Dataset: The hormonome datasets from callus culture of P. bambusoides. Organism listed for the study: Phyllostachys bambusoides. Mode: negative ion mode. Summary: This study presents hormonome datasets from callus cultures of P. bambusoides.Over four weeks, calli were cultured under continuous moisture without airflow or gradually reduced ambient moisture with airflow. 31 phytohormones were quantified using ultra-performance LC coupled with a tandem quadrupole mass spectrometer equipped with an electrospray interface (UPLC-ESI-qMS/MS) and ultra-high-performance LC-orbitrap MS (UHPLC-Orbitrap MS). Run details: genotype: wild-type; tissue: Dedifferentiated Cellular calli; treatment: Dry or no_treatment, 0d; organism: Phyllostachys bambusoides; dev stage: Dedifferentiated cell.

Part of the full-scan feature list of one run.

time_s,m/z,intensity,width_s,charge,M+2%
1055,331.141,8.7e3,7,-,-
1056,333.156,5.4e3,53,-,-
1057,333.110,2.1e3,5,-,-
1060,331.121,3.9e3,2,-,-
1060,333.023,1.8e3,5,-,-
1061,333.245,3.7e4,6,-,-
1062,331.240,5.0e6,6,-,-
1064,333.120,3.4e3,17,-,-
1065,331.167,5.6e3,3,-,-
1067,333.229,2.5e3,6,-,-
1068,331.104,4.0e3,4,-,-
1070,331.131,3.1e3,2,-,-
1070,333.031,3.1e3,3,-,-
1071,331.000,1.5e4,60,-,-
1071,333.023,2.3e3,4,-,-
1072,333.182,3.1e3,18,-,-
1074,333.219,1.8e3,4,-,-
1075,333.110,2.0e3,5,-,-
1075,331.177,9.0e4,8,-,-
1078,331.070,4.2e3,5,-,-
1079,330.984,1.0e3,3,-,-
1080,331.192,2.9e3,9,-,-
1081,333.168,2.6e6,6,-,-
1083,331.156,1.7e4,11,-,-
1088,333.120,3.0e3,6,-,-
1088,333.207,1.7e3,2,-,-
1089,331.213,6.4e4,8,-,-
1089,333.219,2.0e3,2,-,-
1089,333.023,1.7e3,5,-,-
1090,333.100,1.5e3,2,-,-
1090,331.140,1.0e4,16,-,-
1092,333.111,1.7e3,4,-,-
1092,333.284,2.5e3,8,-,-
1092,331.249,8.5e4,6,-,-
1092,330.984,2.0e3,2,-,-
1094,333.135,9.2e3,13,-,-
1094,333.256,2.0e3,7,-,-
1095,333.156,5.4e3,23,-,-
1095,333.120,3.5e3,18,-,-
1096,331.177,6.0e4,8,-,-
1097,333.075,3.0e3,7,-,-
1098,333.023,2.1e3,2,-,-
1098,333.182,1.6e3,8,-,-
1098,331.118,6.1e3,9,-,-
1099,333.050,2.4e3,3,-,-
1099,330.984,1.7e3,4,-,-
1101,333.192,2.4e4,17,-,-
1102,331.203,3.8e3,11,-,-
1104,333.229,5.2e3,16,-,-
1104,331.131,1.6e3,8,-,-
1105,333.147,2.1e3,6,-,-
1105,331.167,2.7e3,6,-,-
1108,331.192,1.8e3,6,-,-
1110,330.984,1.5e3,3,-,-
1111,322.203,6.0e4,4,-,-
1118,328.141,2.2e3,7,-,-
1119,328.186,8.5e3,12,-,-
1119,322.130,2.4e3,15,-,-
1120,328.177,1.2e4,9,-,-
1120,322.094,1.3e3,3,-,-
1121,328.112,4.6e3,13,-,-
1123,328.248,5.3e3,3,-,-
1125,328.222,2.4e6,7,-,-
1129,328.196,2.3e3,3,-,-
1130,328.139,8.8e3,7,-,-
1135,328.239,2.0e3,2,-,-
1136,322.188,2.1e3,5,-,-
1138,328.149,1.6e3,2,-,-
1139,328.248,2.0e3,5,-,-
1140,328.238,3.0e3,3,-,-
1140,328.205,3.6e3,3,-,-
1141,328.201,4.9e3,7,-,-
1141,322.203,1.4e4,8,-,-
1144,328.149,3.3e3,9,-,-
1146,328.158,2.2e3,5,-,-
1148,322.094,2.7e3,11,-,-
1149,328.249,4.0e3,6,-,-
1152,322.139,1.6e3,2,-,-
1153,322.151,2.9e3,6,-,-
1155,328.157,1.6e3,2,-,-
1158,328.222,1.1e6,8,-,-
1159,322.175,1.3e4,20,-,-
1160,328.168,1.9e3,5,-,-
1163,322.211,1.5e3,9,-,-
1165,328.177,4.3e3,12,-,-
1165,328.232,9.1e3,2,-,-
1165,328.157,1.2e3,3,-,-
1167,328.168,1.6e3,2,-,-
1171,322.130,9.8e3,8,-,-
1172,322.166,1.4e4,9,-,-
1172,328.185,1.1e4,19,-,-
1174,328.223,4.8e6,7,-,-
1175,322.203,1.5e5,8,-,-
1177,322.187,2.0e3,3,-,-
1181,328.122,1.4e3,2,-,-
1182,328.149,1.9e3,3,-,-
1188,328.249,2.9e3,5,-,-
1191,322.175,1.1e4,12,-,-
1195,322.130,2.4e3,5,-,-
1198,322.187,1.5e3,3,-,-
1199,322.211,3.7e3,8,-,-
1203,322.136,1.8e4,8,-,-
1205,328.149,2.8e3,9,-,-
1207,328.131,1.2e3,2,-,-
1209,322.094,1.2e3,3,-,-
1210,328.131,1.5e3,2,-,-
1211,328.141,3.8e3,8,-,-
1212,322.167,6.8e3,7,-,-
1213,322.187,3.5e3,8,-,-
1217,328.248,1.6e3,5,-,-
1218,328.202,2.5e3,3,-,-
1219,328.177,2.4e3,18,-,-
1220,328.140,2.1e3,6,-,-
1224,328.140,2.1e3,2,-,-
